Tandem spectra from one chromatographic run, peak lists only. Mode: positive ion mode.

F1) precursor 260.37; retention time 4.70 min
[86.18, 735]
[112.22, 565]
[114.20, 911]
[115.21, 587]
[146.26, 958]
[147.27, 409]
[155.10, 345]
[173.12, 936]
[179.28, 587]
[207.31, 329]
[225.33, 417]
[243.35, 536]
[243.42, 1278]
[260.35, 470]
[260.39, 1591]
[260.42, 10000]
[260.44, 861]
[260.46, 2382]

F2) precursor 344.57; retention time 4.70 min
[89.15, 10000]
[133.22, 6919]
[134.22, 362]
[177.29, 1815]
[239.39, 399]
[283.46, 518]
[327.53, 5742]
[328.53, 967]

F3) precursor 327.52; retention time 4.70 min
[87.13, 354]
[89.15, 10000]
[133.22, 5483]
[177.29, 1421]
[327.48, 459]
[327.53, 1571]

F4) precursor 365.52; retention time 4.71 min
[86.18, 766]
[136.21, 1105]
[160.26, 1074]
[325.46, 697]
[333.44, 661]
[333.47, 953]
[347.47, 1107]
[347.50, 1161]
[348.45, 991]
[348.49, 1310]
[349.48, 632]
[365.50, 1384]
[365.52, 10000]
[365.54, 4099]
[365.58, 4297]
[365.61, 694]
[365.66, 600]
[365.68, 396]

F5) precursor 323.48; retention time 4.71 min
[173.54, 763]
[205.30, 1158]
[237.36, 1433]
[238.37, 1116]
[245.37, 717]
[273.39, 1633]
[291.42, 1227]
[292.37, 663]
[292.41, 679]
[305.42, 1105]
[305.45, 2196]
[306.40, 760]
[306.44, 1827]
[323.44, 1931]
[323.48, 10000]
[323.52, 5215]

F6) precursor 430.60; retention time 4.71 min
[173.54, 2839]
[303.42, 2202]
[317.42, 2471]
[331.45, 3228]
[335.44, 2563]
[349.44, 3240]
[349.47, 3984]
[359.47, 3137]
[367.47, 2629]
[367.50, 2942]
[377.46, 2837]
[377.50, 7080]
[395.49, 4075]
[395.53, 10000]
[413.55, 5718]
[430.59, 3818]
[430.62, 5063]
[430.65, 3142]

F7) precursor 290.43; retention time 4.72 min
[99.14, 10000]
[231.30, 577]
[290.43, 3357]
[290.46, 1796]
[290.50, 481]

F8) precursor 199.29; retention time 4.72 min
[55.07, 778]
[74.17, 332]
[79.13, 2363]
[85.11, 901]
[91.14, 2676]
[93.16, 8198]
[107.16, 1880]
[107.19, 1626]
[117.19, 2942]
[119.20, 372]
[121.18, 1729]
[135.21, 10000]
[145.21, 1041]
[153.24, 1819]
[163.24, 6211]
[181.27, 1942]
[199.29, 4690]

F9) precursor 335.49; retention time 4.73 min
[128.20, 293]
[135.18, 320]
[195.26, 430]
[258.37, 280]
[271.38, 353]
[275.41, 328]
[277.16, 569]
[303.43, 1259]
[304.42, 296]
[304.44, 247]
[317.43, 331]
[317.46, 759]
[318.41, 323]
[318.45, 383]
[335.46, 1243]
[335.49, 10000]
[335.53, 3464]
[335.57, 247]

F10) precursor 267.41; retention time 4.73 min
[59.11, 4062]
[87.13, 445]
[89.15, 2345]
[117.17, 10000]
[133.22, 1193]
[161.24, 323]
[267.40, 547]
[267.43, 1519]

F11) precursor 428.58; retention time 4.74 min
[111.15, 1993]
[173.54, 3120]
[329.46, 2039]
[333.43, 2649]
[347.42, 1246]
[347.46, 5337]
[365.48, 4683]
[375.48, 5820]
[375.52, 3560]
[393.47, 1927]
[393.51, 10000]
[393.54, 3665]
[394.51, 2515]
[411.54, 8081]
[411.63, 2367]
[412.54, 2058]
[428.58, 4526]
[428.61, 3286]

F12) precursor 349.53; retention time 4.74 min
[146.85, 1501]
[213.30, 2546]
[273.39, 3237]
[274.34, 2080]
[274.38, 3923]
[288.41, 2620]
[291.42, 3496]
[301.42, 2959]
[302.40, 2749]
[306.44, 2627]
[310.44, 3118]
[316.43, 3218]
[319.45, 10000]
[333.44, 3835]
[333.47, 8145]
[334.46, 6582]
[334.50, 2866]
[335.46, 2319]

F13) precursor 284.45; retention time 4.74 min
[59.11, 2496]
[87.13, 380]
[89.15, 1989]
[117.17, 10000]
[133.22, 1577]
[161.24, 574]
[207.33, 329]
[267.41, 2598]
[284.44, 374]
[284.47, 627]
[284.50, 1947]

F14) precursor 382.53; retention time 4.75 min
[169.22, 10000]
[181.23, 2075]
[259.35, 3132]
[303.42, 3899]
[309.41, 3774]
[320.43, 4985]
[321.42, 2998]
[321.45, 3936]
[331.45, 4260]
[338.46, 3191]
[348.45, 4707]
[349.44, 3699]
[349.47, 8530]
[351.47, 7314]
[365.50, 4399]
[366.48, 9370]
[366.52, 6235]
[367.50, 5791]

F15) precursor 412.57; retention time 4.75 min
[75.12, 3640]
[141.19, 2522]
[155.19, 2622]
[169.22, 5435]
[201.28, 10000]
[315.44, 1876]
[333.43, 2834]
[333.46, 2450]
[343.46, 1343]
[351.46, 3000]
[351.49, 1384]
[361.45, 2478]
[361.49, 3518]
[379.48, 6626]
[379.52, 5010]
[396.52, 1442]
[397.51, 3708]
[397.54, 2778]

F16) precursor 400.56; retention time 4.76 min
[99.14, 3931]
[111.15, 5625]
[127.16, 7891]
[155.19, 9175]
[173.55, 2939]
[187.25, 7827]
[255.35, 4331]
[301.41, 3643]
[319.43, 5625]
[337.46, 4531]
[347.46, 6333]
[365.45, 4238]
[365.49, 10000]
[365.52, 3027]
[383.48, 2695]
[383.51, 7349]
[400.55, 4673]
[400.61, 3687]

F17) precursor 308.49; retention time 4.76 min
[84.13, 448]
[98.16, 732]
[120.20, 2468]
[144.21, 413]
[162.24, 789]
[166.25, 442]
[235.29, 452]
[249.37, 362]
[274.38, 394]
[277.35, 502]
[277.39, 692]
[290.43, 460]
[290.46, 517]
[291.42, 2024]
[308.42, 537]
[308.45, 1437]
[308.49, 10000]
[308.53, 3799]

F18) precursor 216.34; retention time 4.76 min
[79.13, 483]
[85.11, 307]
[91.14, 1002]
[93.16, 3315]
[107.16, 518]
[107.19, 599]
[117.19, 1193]
[121.18, 345]
[135.21, 5200]
[145.21, 383]
[153.24, 1499]
[163.24, 3755]
[181.27, 1108]
[199.29, 10000]

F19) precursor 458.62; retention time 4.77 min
[313.42, 1862]
[359.47, 2817]
[363.47, 2257]
[377.50, 4854]
[387.49, 1896]
[391.49, 1761]
[395.53, 2343]
[405.52, 6416]
[405.56, 2986]
[423.51, 2035]
[423.55, 10000]
[423.58, 3857]
[424.55, 2810]
[441.58, 5547]
[458.62, 2981]
[458.65, 3296]
[458.68, 2128]
[458.79, 1919]

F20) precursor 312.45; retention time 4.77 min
[74.10, 1384]
[80.13, 1177]
[88.13, 798]
[95.18, 1259]
[133.23, 1038]
[161.26, 1932]
[175.29, 760]
[191.30, 788]
[193.31, 1241]
[203.31, 925]
[220.35, 1377]
[248.37, 1890]
[266.40, 7119]
[277.35, 591]
[294.43, 1456]
[312.45, 10000]
[312.49, 3259]
[312.53, 5161]

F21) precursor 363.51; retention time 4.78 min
[69.10, 169]
[140.25, 580]
[194.31, 807]
[195.27, 661]
[196.29, 421]
[275.32, 464]
[303.43, 369]
[305.46, 1849]
[323.44, 444]
[331.46, 421]
[332.51, 2969]
[345.49, 750]
[346.47, 474]
[346.51, 300]
[363.48, 487]
[363.52, 10000]
[363.55, 3203]
[363.59, 916]

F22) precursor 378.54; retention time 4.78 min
[112.19, 507]
[152.26, 391]
[173.54, 426]
[232.31, 463]
[250.33, 576]
[280.47, 10000]
[281.47, 1627]
[347.47, 364]
[361.50, 773]
[361.53, 316]
[378.49, 373]
[378.54, 3218]
[378.57, 2949]
[378.60, 3379]

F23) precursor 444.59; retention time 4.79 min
[85.11, 406]
[89.15, 4214]
[133.22, 3352]
[177.29, 1331]
[283.46, 10000]
[284.46, 1273]
[333.43, 957]
[347.46, 1334]
[351.45, 852]
[365.48, 1655]
[375.48, 951]
[383.51, 1048]
[393.51, 2168]
[393.54, 810]
[411.50, 643]
[411.54, 2847]
[411.57, 1272]
[429.56, 966]

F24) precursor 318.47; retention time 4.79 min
[85.11, 179]
[85.15, 430]
[86.18, 274]
[97.20, 423]
[99.14, 487]
[113.17, 597]
[156.22, 242]
[230.38, 419]
[237.35, 322]
[265.33, 222]
[265.37, 251]
[283.36, 289]
[283.40, 600]
[300.46, 396]
[318.45, 1118]
[318.49, 10000]
[318.52, 6777]
[318.56, 324]

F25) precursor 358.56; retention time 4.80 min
[87.13, 3354]
[89.15, 6426]
[103.14, 10000]
[131.20, 1202]
[133.22, 4578]
[147.21, 1289]
[175.27, 894]
[177.29, 1042]
[191.28, 592]
[207.33, 729]
[235.35, 841]
[295.47, 731]
[323.43, 908]
[341.46, 649]
[341.52, 4641]
[342.52, 875]
[358.56, 3362]

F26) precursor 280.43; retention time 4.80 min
[146.20, 776]
[160.23, 729]
[174.23, 269]
[174.26, 746]
[174.30, 972]
[181.28, 765]
[202.32, 2174]
[220.28, 389]
[220.35, 1305]
[234.38, 769]
[248.34, 724]
[248.37, 1440]
[262.40, 1921]
[280.37, 1143]
[280.39, 1218]
[280.43, 10000]
[280.47, 5918]
[280.50, 1454]

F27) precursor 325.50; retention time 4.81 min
[179.30, 172]
[248.37, 171]
[251.39, 3066]
[252.39, 249]
[263.44, 164]
[266.40, 336]
[266.43, 2174]
[267.43, 164]
[293.40, 253]
[295.42, 224]
[308.42, 330]
[310.46, 1666]
[311.46, 186]
[325.46, 501]
[325.50, 10000]
[325.54, 362]

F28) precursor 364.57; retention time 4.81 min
[124.24, 329]
[127.16, 89]
[173.55, 236]
[314.49, 238]
[319.45, 197]
[332.51, 2563]
[333.44, 406]
[333.47, 266]
[333.52, 481]
[346.47, 179]
[347.47, 461]
[347.50, 410]
[364.50, 645]
[364.54, 1658]
[364.57, 10000]
[364.61, 233]
[364.61, 261]

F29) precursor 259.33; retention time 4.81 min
[80.13, 786]
[114.15, 1045]
[142.17, 10000]
[170.20, 1923]
[199.25, 529]
[227.27, 392]
[259.33, 411]
[259.40, 523]

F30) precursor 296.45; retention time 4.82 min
[127.16, 181]
[162.26, 2686]
[173.55, 184]
[197.24, 129]
[222.37, 518]
[236.36, 210]
[236.40, 185]
[246.36, 227]
[250.43, 217]
[264.39, 264]
[264.42, 244]
[278.38, 240]
[278.41, 318]
[278.45, 578]
[296.41, 430]
[296.45, 10000]
[296.48, 9531]
[296.52, 1473]

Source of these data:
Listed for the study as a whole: Synechococcus, environmental samples
Mass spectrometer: Orbitrap ID-X
Study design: Interlaboratory comparison of LC-MS analysis of marine dissolved organic matter and algal extracts. Samples include algal extracts (A), a mixture (M), and dilutions/mixtures thereof, with blanks and QC mixes measured in triplicate in positive mode.
Preparation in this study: Solid-phase extraction (PPL) of marine DOM and algal extracts; LC-MS/MS on Orbitrap ID-X, positive mode, data-dependent MS2.
Sample: method: Orbitrap ID-X, positive mode, MS2; material: marine dissolved organic matter; extract: PPL solid-phase extraction
Title: DOM Interlab-LCMS 2021 - lab13
